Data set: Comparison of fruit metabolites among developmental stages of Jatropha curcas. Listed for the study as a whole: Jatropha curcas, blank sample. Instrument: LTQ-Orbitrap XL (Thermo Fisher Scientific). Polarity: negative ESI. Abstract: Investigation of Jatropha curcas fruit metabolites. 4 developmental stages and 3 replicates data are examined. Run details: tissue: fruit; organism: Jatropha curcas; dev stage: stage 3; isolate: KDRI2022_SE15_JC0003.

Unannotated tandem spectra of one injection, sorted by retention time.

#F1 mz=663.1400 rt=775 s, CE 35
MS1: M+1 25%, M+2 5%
{211.027, 11},{271.164, 17},{331.067, 999},{602.292, 19}

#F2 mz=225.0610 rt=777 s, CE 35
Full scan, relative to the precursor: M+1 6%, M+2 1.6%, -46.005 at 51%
{179.038, 999}

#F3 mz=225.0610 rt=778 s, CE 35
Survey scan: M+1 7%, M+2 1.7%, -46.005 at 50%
{179.057, 999}

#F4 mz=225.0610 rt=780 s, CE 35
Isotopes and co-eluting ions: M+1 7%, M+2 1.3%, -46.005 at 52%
{178.959, 999}

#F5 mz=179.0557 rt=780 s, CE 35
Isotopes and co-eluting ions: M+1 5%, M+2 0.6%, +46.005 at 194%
{71.043, 78},{87.053, 118},{88.982, 888},{101.112, 92},{105.908, 41},{113.025, 219},{115.026, 14},{117.089, 29},{118.996, 490},{128.836, 16},{130.993, 263},{135.045, 154},{141.095, 11},{143.082, 871},{149.023, 175},{159.038, 45},{160.978, 999}

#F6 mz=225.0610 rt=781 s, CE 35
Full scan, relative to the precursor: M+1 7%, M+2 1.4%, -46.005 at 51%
{179.030, 999}

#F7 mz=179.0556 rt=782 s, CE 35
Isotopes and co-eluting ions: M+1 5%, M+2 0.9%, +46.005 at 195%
{59.079, 28},{71.071, 59},{87.074, 132},{89.119, 595},{99.122, 24},{101.105, 77},{113.013, 167},{117.095, 61},{118.934, 402},{125.106, 42},{131.074, 206},{135.008, 87},{140.942, 12},{143.121, 744},{148.994, 142},{158.856, 11},{161.062, 999}

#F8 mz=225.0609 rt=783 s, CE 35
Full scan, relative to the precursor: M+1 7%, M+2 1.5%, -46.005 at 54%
{160.981, 11},{178.959, 999}

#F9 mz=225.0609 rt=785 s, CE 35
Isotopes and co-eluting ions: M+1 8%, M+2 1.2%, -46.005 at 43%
{179.050, 999}

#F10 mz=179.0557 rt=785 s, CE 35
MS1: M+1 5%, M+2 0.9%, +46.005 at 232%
{59.062, 56},{71.075, 93},{89.008, 761},{99.000, 20},{101.086, 71},{113.078, 165},{114.955, 23},{117.115, 42},{118.955, 475},{125.045, 33},{131.067, 195},{135.069, 97},{143.098, 771},{149.021, 112},{160.978, 999}

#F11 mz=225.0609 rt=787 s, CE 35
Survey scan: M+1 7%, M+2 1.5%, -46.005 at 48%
{178.990, 999}

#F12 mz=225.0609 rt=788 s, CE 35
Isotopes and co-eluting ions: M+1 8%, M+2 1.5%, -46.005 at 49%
{178.987, 999}

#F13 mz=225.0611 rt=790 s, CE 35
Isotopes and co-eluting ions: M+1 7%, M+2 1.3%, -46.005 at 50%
{178.992, 999}

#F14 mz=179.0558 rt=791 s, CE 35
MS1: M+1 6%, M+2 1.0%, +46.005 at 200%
{59.070, 42},{87.087, 137},{88.996, 697},{99.074, 17},{101.100, 104},{106.990, 61},{113.035, 133},{117.101, 28},{118.960, 378},{125.101, 63},{131.023, 200},{135.070, 88},{143.039, 821},{149.081, 110},{151.022, 23},{159.141, 26},{160.931, 999}

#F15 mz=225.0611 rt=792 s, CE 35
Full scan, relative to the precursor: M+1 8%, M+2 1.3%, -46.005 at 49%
{178.930, 999}

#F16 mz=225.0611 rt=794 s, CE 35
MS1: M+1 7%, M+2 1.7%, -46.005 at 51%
{178.959, 999}

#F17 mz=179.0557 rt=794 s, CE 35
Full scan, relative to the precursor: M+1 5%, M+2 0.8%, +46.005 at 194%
{82.981, 11},{87.060, 126},{89.084, 605},{101.086, 64},{113.104, 142},{117.049, 26},{119.005, 358},{125.046, 52},{130.917, 136},{135.033, 82},{143.002, 709},{148.927, 116},{151.174, 14},{158.920, 38},{161.069, 999}

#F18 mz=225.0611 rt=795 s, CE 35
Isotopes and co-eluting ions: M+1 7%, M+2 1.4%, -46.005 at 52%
{178.967, 999}

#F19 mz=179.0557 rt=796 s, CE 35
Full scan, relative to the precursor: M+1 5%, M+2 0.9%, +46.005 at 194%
{59.024, 35},{70.967, 55},{85.044, 10},{87.029, 132},{89.086, 759},{101.089, 69},{105.860, 11},{106.905, 77},{112.992, 168},{117.124, 15},{119.041, 421},{124.977, 48},{130.985, 155},{135.013, 71},{143.043, 765},{148.989, 106},{158.936, 33},{161.084, 999}

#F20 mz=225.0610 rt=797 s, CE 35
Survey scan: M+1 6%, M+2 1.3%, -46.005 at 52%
{179.056, 999}

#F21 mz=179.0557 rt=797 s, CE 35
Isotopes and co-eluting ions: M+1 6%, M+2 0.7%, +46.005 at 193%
{59.027, 46},{70.979, 54},{87.103, 175},{89.061, 691},{99.031, 17},{101.062, 106},{106.067, 14},{113.078, 180},{117.028, 12},{118.914, 452},{124.882, 35},{129.045, 15},{131.014, 230},{134.987, 103},{143.047, 761},{149.046, 138},{160.967, 999}

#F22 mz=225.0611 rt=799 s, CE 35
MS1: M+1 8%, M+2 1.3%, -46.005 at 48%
{178.975, 999}

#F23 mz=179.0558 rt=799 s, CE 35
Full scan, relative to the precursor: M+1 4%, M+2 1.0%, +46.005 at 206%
{59.075, 43},{87.080, 128},{89.051, 681},{101.026, 97},{107.054, 34},{113.094, 206},{115.000, 12},{118.965, 454},{125.059, 41},{131.028, 166},{135.033, 112},{141.149, 18},{142.981, 760},{148.885, 121},{150.999, 19},{159.048, 37},{160.977, 999}

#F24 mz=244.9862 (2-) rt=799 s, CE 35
{97.025, 14},{169.020, 762},{205.073, 16},{223.099, 24},{240.989, 999},{320.807, 341}

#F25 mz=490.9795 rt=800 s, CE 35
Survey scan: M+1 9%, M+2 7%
{410.956, 999}

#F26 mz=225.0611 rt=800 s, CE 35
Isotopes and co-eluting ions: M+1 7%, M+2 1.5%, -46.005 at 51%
{179.087, 999}

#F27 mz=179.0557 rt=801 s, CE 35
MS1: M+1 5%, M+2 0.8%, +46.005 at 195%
{71.014, 53},{86.990, 138},{89.016, 742},{101.129, 115},{113.130, 196},{115.081, 11},{116.974, 44},{118.980, 401},{124.923, 73},{130.990, 218},{135.034, 101},{141.185, 12},{143.091, 714},{148.904, 129},{151.180, 15},{159.135, 49},{160.981, 999}

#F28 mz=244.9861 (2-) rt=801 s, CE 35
{97.089, 20},{168.996, 815},{205.051, 26},{223.167, 16},{240.983, 999},{320.879, 317}

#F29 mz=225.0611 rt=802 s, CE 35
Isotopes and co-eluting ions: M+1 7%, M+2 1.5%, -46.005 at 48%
{178.977, 999}

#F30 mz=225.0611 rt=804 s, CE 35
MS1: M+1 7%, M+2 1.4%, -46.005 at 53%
{178.963, 999}

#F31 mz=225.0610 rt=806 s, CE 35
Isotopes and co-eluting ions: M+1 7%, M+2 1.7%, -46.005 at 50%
{178.988, 999}

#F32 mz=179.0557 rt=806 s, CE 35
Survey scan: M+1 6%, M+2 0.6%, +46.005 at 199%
{59.013, 17},{71.076, 72},{87.096, 98},{88.967, 614},{101.103, 120},{106.075, 16},{106.857, 127},{113.055, 168},{117.035, 29},{118.987, 430},{125.104, 55},{129.126, 16},{130.994, 186},{135.007, 171},{143.119, 843},{149.013, 126},{159.110, 24},{161.034, 999}

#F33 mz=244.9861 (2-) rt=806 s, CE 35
{97.055, 23},{169.012, 829},{205.141, 16},{223.003, 31},{240.975, 999},{320.355, 43},{320.966, 302}

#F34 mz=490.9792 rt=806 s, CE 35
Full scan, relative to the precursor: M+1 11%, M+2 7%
{410.982, 999}

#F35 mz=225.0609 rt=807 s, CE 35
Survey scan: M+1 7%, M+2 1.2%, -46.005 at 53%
{178.957, 999}

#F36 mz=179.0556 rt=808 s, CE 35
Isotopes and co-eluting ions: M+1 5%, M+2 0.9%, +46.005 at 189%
{71.062, 51},{85.042, 22},{87.087, 93},{88.995, 762},{101.094, 87},{107.087, 40},{112.965, 180},{119.003, 424},{124.992, 68},{130.989, 188},{135.068, 80},{141.102, 23},{143.126, 704},{148.956, 148},{151.144, 31},{158.941, 33},{161.038, 999}

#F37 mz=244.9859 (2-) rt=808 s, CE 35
{97.024, 15},{169.037, 806},{205.138, 12},{223.024, 17},{240.981, 999},{320.856, 347}

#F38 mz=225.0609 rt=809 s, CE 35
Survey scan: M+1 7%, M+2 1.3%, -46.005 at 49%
{178.467, 110},{179.115, 999}

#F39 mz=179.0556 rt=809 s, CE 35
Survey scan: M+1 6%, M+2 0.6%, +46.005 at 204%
{71.077, 110},{87.069, 136},{89.011, 915},{99.009, 15},{100.978, 107},{113.067, 167},{117.083, 26},{118.931, 483},{124.997, 52},{130.951, 284},{134.970, 129},{140.996, 21},{143.129, 959},{148.985, 165},{158.970, 30},{161.142, 999}

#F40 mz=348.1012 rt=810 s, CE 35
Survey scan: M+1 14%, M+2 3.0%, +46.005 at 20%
{207.046, 999},{304.121, 813}

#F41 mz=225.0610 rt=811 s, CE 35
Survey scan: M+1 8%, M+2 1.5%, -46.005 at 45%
{178.921, 999}

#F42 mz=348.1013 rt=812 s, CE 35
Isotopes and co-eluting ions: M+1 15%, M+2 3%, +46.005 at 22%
{207.045, 999},{270.137, 11},{304.048, 858}

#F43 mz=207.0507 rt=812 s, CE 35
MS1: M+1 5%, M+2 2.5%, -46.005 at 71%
{74.056, 132},{161.007, 999},{163.055, 71},{173.147, 286},{189.031, 43}

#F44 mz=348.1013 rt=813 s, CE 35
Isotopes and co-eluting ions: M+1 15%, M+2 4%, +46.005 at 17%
{207.136, 999},{270.095, 12},{304.068, 812}

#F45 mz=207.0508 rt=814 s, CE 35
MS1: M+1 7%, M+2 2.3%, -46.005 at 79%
{73.970, 155},{161.048, 999},{162.963, 71},{164.124, 10},{173.182, 357},{189.045, 36}

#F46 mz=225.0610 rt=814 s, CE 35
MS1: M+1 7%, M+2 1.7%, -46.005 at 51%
{179.034, 999}

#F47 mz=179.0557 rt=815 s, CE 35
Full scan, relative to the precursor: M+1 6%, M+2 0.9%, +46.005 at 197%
{59.046, 37},{71.089, 55},{87.085, 108},{89.039, 893},{97.024, 11},{101.055, 104},{113.021, 207},{114.853, 12},{117.060, 22},{118.964, 481},{125.078, 69},{130.933, 214},{135.042, 113},{143.017, 840},{149.023, 180},{159.027, 48},{160.954, 999}

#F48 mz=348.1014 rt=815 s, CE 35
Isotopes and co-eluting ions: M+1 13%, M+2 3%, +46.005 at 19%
{207.100, 999},{304.100, 829}

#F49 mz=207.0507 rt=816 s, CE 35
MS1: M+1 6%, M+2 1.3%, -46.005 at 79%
{74.021, 107},{143.026, 19},{161.053, 999},{162.969, 74},{173.121, 335},{189.030, 47}

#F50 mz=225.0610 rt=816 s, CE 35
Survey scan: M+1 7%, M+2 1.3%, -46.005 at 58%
{179.080, 999}

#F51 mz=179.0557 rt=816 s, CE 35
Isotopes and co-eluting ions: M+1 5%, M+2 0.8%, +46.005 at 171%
{71.064, 58},{87.092, 127},{89.031, 722},{98.909, 16},{101.024, 150},{113.081, 163},{115.104, 10},{117.065, 28},{119.028, 454},{125.056, 69},{130.904, 170},{134.957, 103},{141.025, 28},{143.118, 762},{149.016, 156},{159.074, 40},{159.830, 21},{160.986, 999}

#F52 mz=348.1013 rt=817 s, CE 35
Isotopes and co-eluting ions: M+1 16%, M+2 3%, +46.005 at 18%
{207.061, 999},{304.042, 821}

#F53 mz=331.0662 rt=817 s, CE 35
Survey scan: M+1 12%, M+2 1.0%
{125.064, 43},{169.024, 611},{193.037, 18},{210.997, 42},{223.091, 21},{241.094, 150},{271.056, 999},{313.054, 21}

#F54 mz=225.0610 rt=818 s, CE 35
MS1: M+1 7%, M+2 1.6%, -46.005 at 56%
{179.015, 999}

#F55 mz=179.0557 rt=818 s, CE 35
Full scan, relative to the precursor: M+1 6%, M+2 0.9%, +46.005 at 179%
{87.085, 91},{89.049, 752},{101.044, 168},{106.971, 40},{112.996, 212},{117.069, 20},{119.002, 390},{124.999, 54},{130.905, 176},{134.957, 73},{140.937, 17},{143.115, 832},{149.045, 109},{158.872, 33},{161.077, 999}

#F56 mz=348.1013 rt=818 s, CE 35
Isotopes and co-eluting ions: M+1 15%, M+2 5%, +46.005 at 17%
{207.155, 999},{304.087, 845}

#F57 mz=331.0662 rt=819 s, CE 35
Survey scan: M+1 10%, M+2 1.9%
{125.002, 30},{169.039, 506},{193.123, 12},{211.057, 34},{222.989, 15},{241.062, 257},{271.082, 999},{313.001, 33}

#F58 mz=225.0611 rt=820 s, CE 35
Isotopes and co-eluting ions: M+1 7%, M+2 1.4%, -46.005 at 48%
{178.979, 999}

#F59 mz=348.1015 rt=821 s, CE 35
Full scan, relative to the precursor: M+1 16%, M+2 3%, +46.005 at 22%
{207.067, 999},{304.029, 840}

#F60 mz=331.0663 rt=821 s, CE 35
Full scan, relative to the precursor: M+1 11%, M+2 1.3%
{125.155, 20},{169.054, 317},{211.099, 31},{241.048, 313},{271.057, 999},{313.027, 37}

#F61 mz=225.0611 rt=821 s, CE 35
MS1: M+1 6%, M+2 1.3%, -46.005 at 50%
{179.063, 999}

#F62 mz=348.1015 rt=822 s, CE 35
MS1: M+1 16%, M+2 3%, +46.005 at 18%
{207.052, 999},{304.010, 845}

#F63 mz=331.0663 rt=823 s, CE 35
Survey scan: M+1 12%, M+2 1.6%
{125.058, 12},{169.030, 195},{211.135, 24},{241.162, 324},{271.046, 999},{313.112, 38}

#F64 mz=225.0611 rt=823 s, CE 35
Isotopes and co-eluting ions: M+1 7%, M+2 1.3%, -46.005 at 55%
{178.996, 999}

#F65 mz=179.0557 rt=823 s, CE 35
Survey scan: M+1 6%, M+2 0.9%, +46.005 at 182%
{59.001, 20},{70.999, 59},{87.067, 93},{88.938, 963},{99.091, 24},{101.082, 109},{105.912, 28},{113.005, 217},{117.018, 30},{118.923, 361},{125.042, 68},{131.038, 201},{135.000, 135},{140.903, 46},{143.112, 824},{149.070, 210},{159.028, 43},{160.967, 999}

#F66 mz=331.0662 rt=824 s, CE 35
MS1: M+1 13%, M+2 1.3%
{169.058, 135},{211.130, 16},{241.052, 258},{271.051, 999},{313.045, 31}

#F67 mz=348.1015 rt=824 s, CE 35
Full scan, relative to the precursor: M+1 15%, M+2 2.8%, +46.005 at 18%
{207.071, 999},{304.023, 821}

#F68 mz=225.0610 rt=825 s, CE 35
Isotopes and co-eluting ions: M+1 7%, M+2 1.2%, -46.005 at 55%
{161.112, 10},{178.988, 999}

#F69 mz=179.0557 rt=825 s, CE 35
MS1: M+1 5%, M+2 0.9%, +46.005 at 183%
{59.084, 36},{71.102, 37},{75.040, 11},{87.055, 113},{89.037, 710},{101.117, 120},{113.059, 164},{117.040, 51},{118.998, 429},{124.959, 44},{131.006, 191},{135.147, 124},{142.989, 881},{148.944, 132},{158.992, 46},{160.955, 999}

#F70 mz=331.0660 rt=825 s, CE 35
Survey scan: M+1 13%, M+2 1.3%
{169.133, 80},{211.103, 12},{241.042, 184},{271.042, 999},{313.076, 22}

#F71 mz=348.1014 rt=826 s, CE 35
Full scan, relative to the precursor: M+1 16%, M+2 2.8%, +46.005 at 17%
{207.028, 999},{304.027, 805}

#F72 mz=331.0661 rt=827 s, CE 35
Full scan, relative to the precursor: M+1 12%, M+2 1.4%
{169.165, 66},{211.132, 11},{241.049, 155},{271.083, 999},{313.111, 15}

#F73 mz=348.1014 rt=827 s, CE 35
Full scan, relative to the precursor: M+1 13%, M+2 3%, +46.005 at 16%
{207.059, 999},{304.057, 829}

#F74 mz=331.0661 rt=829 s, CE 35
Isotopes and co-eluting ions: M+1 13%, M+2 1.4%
{169.117, 63},{241.091, 166},{271.035, 999},{313.026, 17}
